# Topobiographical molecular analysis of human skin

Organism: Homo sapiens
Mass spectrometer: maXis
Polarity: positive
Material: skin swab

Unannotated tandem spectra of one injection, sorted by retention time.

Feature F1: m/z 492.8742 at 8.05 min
- main peaks: 115.112,117.091,173.154,175.132,214.154,233.175,481.870,482.371,484.349,484.849

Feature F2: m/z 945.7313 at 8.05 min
- main peaks: 115.111,117.091,173.153,175.133,231.195,232.197,233.170,289.234
- other peaks: 247.189,291.216

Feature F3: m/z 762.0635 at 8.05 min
- main peaks: 115.111,173.154,184.072,231.194,757.531,758.034,758.530,759.038
- other peaks: 101.095,117.092

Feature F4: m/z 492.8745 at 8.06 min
- main peaks: 115.112,117.091,173.152,233.173,272.195,481.874,482.375,484.347,484.851,490.383

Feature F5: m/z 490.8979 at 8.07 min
- main peaks: 115.110,173.154,175.133,214.155,233.174,243.174,481.871,482.373,484.348,484.850

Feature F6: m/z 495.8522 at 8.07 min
- main peaks: 115.112,173.151,214.153,243.176,272.196,484.349,484.849,492.862,493.364,493.865

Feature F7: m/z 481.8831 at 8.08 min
- main peaks: 115.111,117.091,173.153,175.132,185.134,214.155,231.194,233.172,269.719,289.237

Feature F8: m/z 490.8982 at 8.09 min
- main peaks: 117.090,173.153,175.132,231.195,233.174,243.174,481.869,482.371,484.349,484.852

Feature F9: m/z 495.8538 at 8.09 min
- main peaks: 173.153,214.156,231.195,243.176,484.348,484.850,485.348,492.861,493.361,493.865

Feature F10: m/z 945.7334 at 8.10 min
- main peaks: 115.112,117.089,173.153,174.156,175.132,231.195,232.201,233.170,289.237,291.219

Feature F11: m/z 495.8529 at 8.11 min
- main peaks: 173.154,214.156,231.195,233.172,272.197,484.348,484.853,492.862,493.362,493.860

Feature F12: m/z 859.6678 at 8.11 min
- main peaks: 173.154,231.195,233.172,289.234,328.258,385.800,405.318,415.326,696.601,756.532

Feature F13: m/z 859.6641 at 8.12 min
- main peaks: 115.112,173.152,174.155,175.128,231.193,232.196,233.174,269.733,298.742,348.279

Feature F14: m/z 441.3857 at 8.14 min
- main peaks: 105.068,128.064,135.077,135.115,148.082,159.142,190.162,203.184,408.268,439.299

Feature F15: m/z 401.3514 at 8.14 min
- main peaks: 105.069,107.093,124.999,129.068,184.070,188.966,286.268,291.268,302.158,336.190

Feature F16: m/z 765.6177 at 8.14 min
- main peaks: 115.111,117.092,173.153,231.195,289.237,762.038,762.537,763.038,763.531,764.024

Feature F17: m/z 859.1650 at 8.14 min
- main peaks: 115.111,173.153,175.129,231.194,269.718,347.279,443.846,539.912,679.599,757.037

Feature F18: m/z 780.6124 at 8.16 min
- main peaks: 115.110,117.091,173.154,175.133,184.073,255.229,283.260,743.056,753.528,777.579

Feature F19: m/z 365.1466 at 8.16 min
- main peaks: 184.078,218.869,234.185,318.204

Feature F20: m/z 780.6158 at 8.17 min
- main peaks: 115.111,117.092,173.155,184.073,231.196,289.239,745.545,777.571,778.080,778.590

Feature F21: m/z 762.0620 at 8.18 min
- main peaks: 115.111,173.154,184.073,757.535,758.036,758.534,759.033
- other peaks: 117.092,175.133,231.192

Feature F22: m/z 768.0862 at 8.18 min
- main peaks: 764.514,765.017,765.521,765.589,766.019,766.093
- other peaks: 173.154,231.196,743.061,766.518

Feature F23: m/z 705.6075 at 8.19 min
- main peaks: 115.111,125.000,173.150,184.073,244.166,387.266,476.338,505.335,703.572
- other peaks: 365.135

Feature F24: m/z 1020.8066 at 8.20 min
- main peaks: 117.089,173.150,231.203,289.242,312.333,643.905,694.664,706.127,757.534,1003.760

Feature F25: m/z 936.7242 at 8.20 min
- main peaks: 233.179,266.285,284.294,594.578,601.516,602.529,604.538,612.593,613.592,881.760

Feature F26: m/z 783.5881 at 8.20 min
- main peaks: 117.091,173.153,184.075,780.592,781.094,781.599
- other peaks: 115.111,289.242,753.526,756.520

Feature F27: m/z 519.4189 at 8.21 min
- main peaks: 115.110,173.153,510.895,511.396,511.896,513.368,513.874,516.336,516.667,517.000

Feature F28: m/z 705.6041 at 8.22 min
- main peaks: 124.999,184.074,185.073,621.411,703.574
- other peaks: 175.133,291.213,301.211,365.134,542.370

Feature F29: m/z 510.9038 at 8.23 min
- main peaks: 115.111,117.090,173.152,175.133,231.197,233.175,243.174,269.718,289.236,405.320

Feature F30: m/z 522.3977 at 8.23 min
- main peaks: 115.112,173.153,510.892,511.396,511.895,513.368,513.871,514.370,519.405,519.903

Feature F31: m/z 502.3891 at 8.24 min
- main peaks: 115.113,117.093,137.109,173.153,175.132,203.168,231.197,233.173,291.215,349.259

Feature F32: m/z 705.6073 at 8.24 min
- main peaks: 125.000,184.073
- other peaks: 166.124,175.131,185.074,233.179,314.223,330.235,365.134,703.572

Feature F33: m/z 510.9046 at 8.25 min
- main peaks: 115.112,117.091,173.153,174.156,175.132,231.194,233.174,269.719,270.222,298.740

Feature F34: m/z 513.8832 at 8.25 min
- main peaks: 115.111,117.090,173.154,214.154,231.193,233.172,269.719,298.738,510.891,511.393

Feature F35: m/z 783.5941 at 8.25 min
- main peaks: 115.110,173.154,780.592,781.098,781.595
- other peaks: 117.091,175.132,184.071,231.193,270.225

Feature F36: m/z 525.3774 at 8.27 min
- main peaks: 173.153,214.155,243.177,513.370,513.871,514.376,521.881,522.386,522.887,523.386

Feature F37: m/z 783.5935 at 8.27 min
- main peaks: 115.111,173.153,780.593,781.096,781.598
- other peaks: 117.090,175.132,184.072,231.194,772.088

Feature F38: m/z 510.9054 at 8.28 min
- main peaks: 115.112,117.090,173.153,175.132,214.154,231.195,233.173,243.176,269.720,298.740

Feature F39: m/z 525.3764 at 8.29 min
- main peaks: 173.153,214.156,243.175,513.369,513.872,514.374,521.884,522.385,522.887,523.390

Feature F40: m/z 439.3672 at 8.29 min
- main peaks: 95.085,99.083,105.070,107.084,109.101,133.102,147.080,149.098,156.092,200.149

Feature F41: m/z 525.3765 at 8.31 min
- main peaks: 173.154,214.154,231.193,243.176,513.871,514.375,521.883,522.384,522.883,523.389

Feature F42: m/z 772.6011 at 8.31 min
- main peaks: 115.112,117.092,173.153,184.073,231.194,233.174,272.198,291.218,327.761,769.070

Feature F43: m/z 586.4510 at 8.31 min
- main peaks: 117.090,173.153,272.193,578.768,579.108,580.427,580.754,581.094,582.402,584.783

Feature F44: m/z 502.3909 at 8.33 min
- main peaks: 115.077,115.112,117.092,173.154,175.133,231.194,233.174,291.215,407.300,465.346

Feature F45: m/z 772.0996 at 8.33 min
- main peaks: 117.091,173.154,175.133,231.194,233.172,269.719,298.742,385.805,769.070,769.566

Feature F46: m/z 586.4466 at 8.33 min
- main peaks: 117.090,173.153,233.174,243.175,272.197,579.105,580.426,580.759,584.446,584.784

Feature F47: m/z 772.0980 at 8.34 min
- main peaks: 115.111,117.092,173.152,231.196,233.172,269.718,298.738,327.759,768.567,769.068

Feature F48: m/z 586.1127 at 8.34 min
- main peaks: 115.111,117.091,173.153,233.177,301.216,579.107,580.420,580.758,582.412,584.448

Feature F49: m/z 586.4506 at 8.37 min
- main peaks: 117.091,233.176,269.716,578.773,579.103,579.435,580.427,580.759,584.449,584.782

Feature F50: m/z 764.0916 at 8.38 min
- main peaks: 115.112,117.091,173.154,175.133,184.071,231.195,233.174,289.237,762.038,762.538

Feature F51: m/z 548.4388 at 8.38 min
- main peaks: 173.154,215.156,231.193,298.744,301.211,539.911,540.414,542.394,542.890,546.498

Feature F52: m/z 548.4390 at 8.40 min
- main peaks: 117.088,173.153,243.181,298.738,463.366,539.911,540.414,540.928,542.390,542.894

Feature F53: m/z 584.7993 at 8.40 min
- main peaks: 173.154,269.720,298.740,578.773,579.108,579.446,580.426,580.759,581.094,582.075

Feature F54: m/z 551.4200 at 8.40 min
- main peaks: 115.110,117.092,173.153,539.914,540.410,540.915,542.391,542.891,548.425,548.929

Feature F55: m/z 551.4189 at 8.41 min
- main peaks: 115.112,173.153,539.913,540.412,540.916,542.391,542.892,548.424,548.927,549.429

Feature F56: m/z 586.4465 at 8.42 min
- main peaks: 173.153,233.174,269.718,578.772,579.109,580.427,580.759,581.094,584.446,584.782

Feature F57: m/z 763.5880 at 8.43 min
- main peaks: 115.110,117.090,173.154,175.131,184.073,231.195,233.175,289.237,291.214,762.038

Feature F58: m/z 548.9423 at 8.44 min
- main peaks: 115.111,173.153,231.195,269.718,298.737,539.912,540.413,540.916,542.390,542.891

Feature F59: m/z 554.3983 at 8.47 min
- main peaks: 173.154,542.389,542.892,543.393,550.903,551.405,551.908,552.408
- other peaks: 214.154,272.196

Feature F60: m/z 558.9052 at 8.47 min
- main peaks: 173.155,231.203,291.220,307.097,367.261,550.377,550.878,555.387,555.890,556.392

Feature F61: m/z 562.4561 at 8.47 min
- main peaks: 116.112,173.152,550.377,551.381,553.928,554.426,558.886,559.387,559.891,560.088

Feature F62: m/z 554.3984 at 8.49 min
- main peaks: 115.112,173.153,243.175,542.391,542.892,543.393,550.904,551.406,551.906,552.407

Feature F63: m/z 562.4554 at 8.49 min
- main peaks: 115.110,173.157,551.376,553.928,559.368,559.386,559.861,559.897,560.361,560.861

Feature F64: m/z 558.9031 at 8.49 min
- main peaks: 115.115,117.091,173.153,269.719,307.108,550.377,550.875,551.373,553.925,555.388

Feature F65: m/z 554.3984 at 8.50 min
- main peaks: 173.153,214.154,243.177,542.390,542.891,543.393,550.903,551.405,551.906,552.408

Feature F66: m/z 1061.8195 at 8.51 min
- main peaks: 115.112,116.114,117.091,173.152,231.195,232.196,289.235,291.213,347.277,349.261

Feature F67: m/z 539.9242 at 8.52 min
- main peaks: 115.111,117.090,173.153,214.155,231.195,233.174,243.176,269.717,289.236,298.740

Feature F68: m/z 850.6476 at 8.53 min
- main peaks: 115.111,117.090,159.138,173.153,231.194,232.198,233.177,289.238,291.217,347.278

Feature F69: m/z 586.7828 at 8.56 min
- main peaks: 173.152,214.154,233.172,269.717,578.773,579.108,580.430,580.762,584.448,584.784

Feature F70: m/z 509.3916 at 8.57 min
- main peaks: 115.111,117.091,173.152,174.144,175.132,203.164,204.153,232.187,233.173,291.215

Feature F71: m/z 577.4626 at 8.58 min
- main peaks: 115.111,117.090,173.153,175.132,185.134,231.195,233.175,269.717,298.737,322.907

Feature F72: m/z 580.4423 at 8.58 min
- main peaks: 115.113,173.152,175.132,214.155,233.174,269.718,298.742,577.446,577.948,578.772

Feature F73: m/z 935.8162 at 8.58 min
- main peaks: 109.100,165.164,599.504,600.506,601.516,619.528,879.748,880.746,881.756,882.759

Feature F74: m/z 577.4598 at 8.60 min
- main peaks: 115.111,117.090,173.153,175.133,231.194,233.176,272.194,298.740,568.935,569.432

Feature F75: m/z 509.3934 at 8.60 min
- main peaks: 117.090,145.122,146.109,173.153,175.133,203.163,204.153,233.174,291.216,349.255

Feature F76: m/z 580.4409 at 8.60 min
- main peaks: 117.091,173.153,233.174,298.740,568.937,569.436,577.447,577.950,578.448,578.773

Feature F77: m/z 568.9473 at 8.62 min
- main peaks: 115.111,117.089,173.154,175.133,231.195,233.173,269.719,289.238,291.216,298.738

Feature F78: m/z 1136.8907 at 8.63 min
- main peaks: 115.112,117.090,133.099,173.152,231.191,347.272,1048.717,1113.936,1119.821,1120.831

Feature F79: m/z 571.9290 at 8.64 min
- main peaks: 115.112,117.091,173.154,175.133,231.195,233.174,269.718,568.931,569.436,569.939

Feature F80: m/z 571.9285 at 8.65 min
- main peaks: 115.111,117.090,173.152,174.157,214.153,231.195,233.175,568.933,569.434,569.935

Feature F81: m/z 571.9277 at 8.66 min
- main peaks: 115.112,117.091,173.153,231.195,233.174,243.176,269.720,298.739,568.933,569.436

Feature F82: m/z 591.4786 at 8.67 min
- main peaks: 231.196,582.952,583.449,587.917,588.087,588.420,588.754,588.911,589.411,589.738

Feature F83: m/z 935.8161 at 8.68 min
- main peaks: 599.498,600.505,601.520,785.557,879.746,880.741,881.760,882.765,883.764,899.768

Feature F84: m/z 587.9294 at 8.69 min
- main peaks: 115.112,173.154,214.151,243.174,580.428,580.759,581.090,582.408,582.743,586.100

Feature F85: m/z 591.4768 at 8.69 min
- main peaks: 173.152,582.951,587.753,587.912,588.086,588.419,588.757,588.905,589.389,589.748

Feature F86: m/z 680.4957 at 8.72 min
- main peaks: 175.134,327.079,328.077,383.140,384.145,439.205,495.265,663.454,664.456,665.458

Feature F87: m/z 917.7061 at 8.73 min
- main peaks: 115.111,117.089,173.152,175.131,231.194,233.175,289.232,599.501,785.551,786.045

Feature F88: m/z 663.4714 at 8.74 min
- main peaks: 173.152,251.046,327.076,328.079,383.139,439.203,440.205,607.388,608.393,661.543

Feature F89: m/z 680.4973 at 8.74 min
- main peaks: 251.041,327.078,383.139,439.203,440.205,495.268,496.268,663.451,664.457,665.456

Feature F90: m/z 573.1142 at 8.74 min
- main peaks: 115.112,117.090,173.154,175.133,214.156,231.194,233.174,243.173,568.932,571.413

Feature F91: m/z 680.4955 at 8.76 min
- main peaks: 251.050,327.079,383.139,384.145,439.201,495.264,496.267,663.454,664.456,665.464

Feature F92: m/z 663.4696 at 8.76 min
- main peaks: 327.076,328.083,383.139,384.142,439.204,440.200,495.272,607.389,608.388,661.535

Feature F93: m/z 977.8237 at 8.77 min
- main peaks: 139.148,173.154,619.527,621.548,661.535,677.530,678.541,785.543,786.053,956.828

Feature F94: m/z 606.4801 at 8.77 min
- main peaks: 115.111,173.153,174.140,175.134,203.161,204.155,233.174,349.256,597.953,598.453

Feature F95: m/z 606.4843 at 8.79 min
- main peaks: 117.091,173.154,174.143,175.133,231.198,233.173,597.956,598.455,598.953,600.430

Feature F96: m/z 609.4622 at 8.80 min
- main peaks: 117.090,173.152,233.172,272.198,597.957,598.456,598.955,606.466,606.968,607.471

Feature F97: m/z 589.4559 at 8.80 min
- main peaks: 117.090,173.153,233.174,580.763,581.092,582.079,586.100,586.437,586.770,587.752

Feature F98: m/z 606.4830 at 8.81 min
- main peaks: 117.090,173.153,231.196,233.173,269.717,597.954,598.456,598.960,600.433,600.934

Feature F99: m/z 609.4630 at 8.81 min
- main peaks: 117.090,173.154,269.716,597.954,598.456,598.957,600.429,606.468,606.970,607.471

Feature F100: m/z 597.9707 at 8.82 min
- main peaks: 115.111,117.091,173.153,175.129,231.194,233.170,251.182,269.720,270.725,291.215

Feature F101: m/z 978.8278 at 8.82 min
- main peaks: 95.086,323.255,339.254,339.290,379.280,661.537,662.541,677.533,678.535,786.049

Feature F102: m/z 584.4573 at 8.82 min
- main peaks: 115.112,173.152,214.155,269.717,578.778,579.112,579.436,580.423,580.759,582.405

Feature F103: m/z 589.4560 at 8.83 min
- main peaks: 117.091,173.153,175.132,231.196,233.174,581.098,586.100,586.435,586.770,587.749

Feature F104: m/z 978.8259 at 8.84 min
- main peaks: 339.246,339.292,340.255,379.281,661.537,662.538,677.533,678.534,679.545,785.546

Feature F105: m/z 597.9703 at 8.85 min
- main peaks: 115.111,117.091,173.153,231.195,233.174,269.720,272.197,289.236,298.740,327.762

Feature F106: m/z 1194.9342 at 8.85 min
- main peaks: 115.111,117.091,126.131,173.152,523.375,785.550,1174.947,1177.899

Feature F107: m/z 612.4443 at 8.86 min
- main peaks: 173.153,600.432,608.946,609.447,609.950,610.450
- other peaks: 214.155,243.176,600.934,601.435

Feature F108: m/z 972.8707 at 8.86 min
- main peaks: 339.253,339.291,603.530,619.532,620.525,677.537,937.807,938.812,955.819,956.815

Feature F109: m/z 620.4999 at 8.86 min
- main peaks: 115.112,117.091,173.153,231.197,233.174,269.719,617.463,617.803,618.134,618.432

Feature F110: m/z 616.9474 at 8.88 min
- main peaks: 115.112,117.092,173.153,175.132,231.193,233.172,269.720,608.421,611.969,613.926

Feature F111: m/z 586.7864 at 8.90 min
- main peaks: 115.112,117.090,173.153,175.132,231.195,233.174,291.216,580.425,581.094,584.783

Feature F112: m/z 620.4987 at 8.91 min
- main peaks: 115.110,173.152,231.194,233.172,269.717,611.971,616.934,617.464,617.803,617.928

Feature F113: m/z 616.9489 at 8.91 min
- main peaks: 115.111,117.090,173.152,233.172,269.718,270.221,289.236,298.742,608.414,613.426

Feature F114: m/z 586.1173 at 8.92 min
- main peaks: 115.111,173.152,175.133,231.194,233.174,243.175,579.107,579.444,580.424,580.760

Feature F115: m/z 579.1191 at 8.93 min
- main peaks: 115.111,117.090,173.153,214.153,231.194,233.173,241.200,269.718,298.739,301.215

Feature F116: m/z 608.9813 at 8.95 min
- main peaks: 115.112,173.153,231.194,233.174,597.953,598.455,598.958,606.469,606.969,607.470

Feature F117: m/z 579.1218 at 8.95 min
- main peaks: 115.111,117.091,173.153,175.132,231.194,233.174,269.719,272.195,291.215,327.759

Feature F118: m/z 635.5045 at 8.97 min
- main peaks: 115.112,117.091,173.152,231.197,233.176,267.115,626.979,627.479,632.563,633.561
